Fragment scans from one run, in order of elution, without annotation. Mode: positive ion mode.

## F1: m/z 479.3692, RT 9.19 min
strong (>30%): 479.3706
medium (5-30%): 108.0853 166.0854 176.1477 185.1479 189.0694 199.1134 226.1594 242.9346 255.2512 267.1440 283.1747 314.0885 324.0949 324.2381 363.1583 414.1562 433.3293 435.3853 438.4685 439.2348 476.3586

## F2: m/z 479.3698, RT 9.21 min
strong (>30%): 90.9745 112.0752 121.0992 172.1111 177.1309 181.9520 249.1495 296.3033 334.1644 344.2286 372.1544 397.3282 410.2422 422.3448 435.3904 436.3740 437.3795 439.1357 441.1333 458.4092 477.3896 477.4318

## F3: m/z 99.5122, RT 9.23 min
strong (>30%): 97.0106 98.0092

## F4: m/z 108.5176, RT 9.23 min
strong (>30%): 108.0525

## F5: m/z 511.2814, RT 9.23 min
strong (>30%): 142.9382 469.3296 508.5652 511.2783
medium (5-30%): 90.9710 133.0892 137.0152 172.1168 175.9613 254.2625 255.2386 272.2567 307.0591 326.9442 381.8016 399.3091 400.3346 431.7904 441.3058 470.3362 471.3348 489.8097

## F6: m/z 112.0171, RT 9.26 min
strong (>30%): 87.9998 97.0099 98.0091 100.0099 106.0083 107.0239 109.0176 109.9432 110.0182

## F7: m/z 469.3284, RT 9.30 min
strong (>30%): 106.9065 116.0536 125.1021 133.1018 134.0986 168.1028 193.1229 213.0753 228.1161 259.1025 405.3245 413.2875 430.3196 466.3878 466.5438 467.3002 467.3886 467.5345 469.3220
medium (5-30%): 172.1150 218.9183 462.9017

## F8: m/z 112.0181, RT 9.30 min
strong (>30%): 88.0034 97.0098 98.0109 106.0123 109.0154 110.0181
medium (5-30%): 100.0265 102.0105 108.9946

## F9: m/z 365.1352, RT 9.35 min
strong (>30%): 365.1363
medium (5-30%): 100.1258 123.1463 159.1150 159.2002 183.0930 226.9473 231.0586 231.1341 239.7384 243.1020 250.8683 261.9128 303.1790 306.1560 322.2081 349.2399 363.1811 363.2151
weak (<5%): 184.2110 203.0570 362.7872

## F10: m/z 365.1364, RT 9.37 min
strong (>30%): 215.9924 298.8539 365.1350
medium (5-30%): 101.0688 139.1049 158.9570 182.8913 226.9643 236.9517 251.8200 261.7840 265.1494 305.7178 314.1906 319.2922 321.2667 322.3222 347.2069 347.3217 349.2917 352.0278 363.1944

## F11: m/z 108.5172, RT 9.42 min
strong (>30%): 80.9399 97.9460

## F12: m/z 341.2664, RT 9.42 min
strong (>30%): 240.2295 341.2648
medium (5-30%): 107.0813 152.9966 154.9354 160.0620 161.0166 184.9891 189.1408 205.0479 205.1162 240.2561 241.2277 282.2726 282.3061 297.3100 313.1456 339.1136 339.1722

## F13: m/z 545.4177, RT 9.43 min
strong (>30%): 233.1133 543.3768 545.4124
medium (5-30%): 80.9864 106.9558 184.8871 189.0804 193.1863 195.1391 216.9186 223.1294 227.1983 232.9329 257.2274 300.9127 311.1223 337.0919 447.3378 501.0232 511.4443 529.4687 543.5832

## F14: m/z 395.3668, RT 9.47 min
strong (>30%): 97.0979 111.1196 157.0999 159.1143 195.1282 199.1451 201.1609 275.2695 276.0781 395.3686
medium (5-30%): 90.9745 109.1025 117.0666 136.1157 163.1500 256.2625 351.2232 352.1589 367.2121 378.3230 381.3837 393.2019

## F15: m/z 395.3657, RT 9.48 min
strong (>30%): 107.0882 135.1276 159.1146 173.1223 185.1384 249.1375 286.9551 301.2657 327.0447 393.2912 395.3652
medium (5-30%): 95.0834 123.0873 125.1177 137.1292 145.1030 198.9993 206.2001 208.2203 213.1623 283.2410 308.8835

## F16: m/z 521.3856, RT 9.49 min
strong (>30%): 127.1062 158.9602 164.9199 184.8914 189.0702 203.0267 220.9413 230.2414 252.2282 263.1605 296.3348 332.2420 337.1115 351.9586 352.8505 381.2995 495.8370 504.4125 505.4355 518.4021 519.4144 519.5026

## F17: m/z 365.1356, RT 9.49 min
strong (>30%): 80.9492 148.9305 151.0950 158.9652 164.0098 184.8963 207.0716 216.8122 252.8732 256.0469 266.0416 277.9152 291.1493 295.1656 296.8826 310.6748 320.8657 325.1708 347.2900 363.2167 363.2470 365.1392

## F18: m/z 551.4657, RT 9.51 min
strong (>30%): 298.3517 551.4686
medium (5-30%): 81.0778 111.1135 117.9610 118.0884 210.1059 226.9560 261.9071 270.9597 299.9280 317.0381 411.3142 424.2265 425.6607 426.9700 496.8859 534.5843 537.0090 548.6045 549.3311 549.3980

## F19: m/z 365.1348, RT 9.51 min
strong (>30%): 158.9653 198.8700 266.1352 363.1518 365.1354
medium (5-30%): 90.9756 105.0669 137.0568 183.1715 184.8839 202.1182 205.0054 216.9670 226.9463 228.9519 255.8652 301.9247 311.9651 330.2082 332.7453 347.2673 363.2086

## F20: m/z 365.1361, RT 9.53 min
strong (>30%): 184.8945 365.1344
medium (5-30%): 90.9821 95.0870 132.9913 158.9646 160.9661 199.1137 225.1565 225.2191 226.9503 228.9576 247.0421 254.8770 281.2816 309.1412 339.1576 340.7483 345.7497 347.3262 363.2097 363.3484

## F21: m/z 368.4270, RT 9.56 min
strong (>30%): 97.0630 123.0410 137.0640 166.1707 173.0831 184.8832 205.2080 211.1998 241.1081 244.0059 248.0343 252.8918 253.9772 256.8715 299.1167 320.8551 324.3166 332.9998 344.1669 350.1188 355.0759 366.1310

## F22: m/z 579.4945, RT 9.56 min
strong (>30%): 579.4976
medium (5-30%): 121.0645 141.0915 170.9608 177.1102 202.1723 227.1961 284.2944 309.2750 342.1856 347.2717 350.7179 412.1339 412.3518 427.2872 481.8914 508.3969 512.3821 548.3745 576.4994 577.4055 577.4584

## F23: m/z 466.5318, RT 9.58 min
strong (>30%): 466.5381
medium (5-30%): 109.0987 161.1356 206.8886 224.2036 226.2132 240.2353 244.2139 254.8999 265.2414 270.3159 272.0673 308.1886 325.2246 332.2384 342.8514 371.1666 399.1779 399.3169 421.3366 437.7756 464.2770

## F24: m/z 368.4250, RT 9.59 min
strong (>30%): 324.3233 368.4257
medium (5-30%): 85.0636 87.0478 125.0980 185.8884 216.9142 227.0402 227.0852 252.8797 260.0674 267.2686 268.2771 297.3315 298.8725 313.1711 314.2168 322.3237 323.2845 324.3899 325.3195 366.1275

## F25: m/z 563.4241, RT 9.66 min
strong (>30%): 563.4276
medium (5-30%): 98.0622 123.1091 135.1209 166.0807 168.1107 172.0304 173.0121 226.9514 234.1212 252.2436 262.2417 264.2607 271.0219 350.3078 362.9298 521.5471 536.3875 544.5024 560.3826 560.4859 561.3950

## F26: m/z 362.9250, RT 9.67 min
strong (>30%): 89.0621 90.9760 158.9642 226.9500 295.2025 296.8956 330.2225
medium (5-30%): 126.0489 137.1405 161.1201 172.1163 176.0822 216.9933 225.0552 240.1454 293.1432 299.9313 304.9128 361.1163 361.1458 361.2201 361.3430

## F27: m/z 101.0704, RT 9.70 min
strong (>30%): 101.0703
medium (5-30%): 82.9373 91.5138 98.5825

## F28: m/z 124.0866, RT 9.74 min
strong (>30%): 124.0870
medium (5-30%): 82.9481

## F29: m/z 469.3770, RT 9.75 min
strong (>30%): 466.5328 467.5412 469.3734
medium (5-30%): 88.1061 96.9237 156.0609 219.9196 262.1901 267.0211 286.0191 288.1613 300.0586 335.1499 337.1654 360.2215 381.3335 387.2412 426.2430 467.1672 467.2145 467.2833 467.4251

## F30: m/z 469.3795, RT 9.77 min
strong (>30%): 466.5321 467.5301 469.3773
medium (5-30%): 98.0443 108.0874 116.0578 231.0014 237.0958 286.9609 287.1616 288.1846 298.3459 309.0920 348.2527 352.8568 389.2345 397.2010 402.1089 403.0902 466.4819 467.3600 467.3872

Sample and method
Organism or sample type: Homo sapiens
Mass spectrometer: maXis
This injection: clinical group: healthy; method: C18 reverse phase, ESI positive, maXis Impact HD; extract: ethanol-water (1:1); material: skin swab, middle finger
Study: Forensic study, swabs of hands and objects, 80 volunteers.
MassIVE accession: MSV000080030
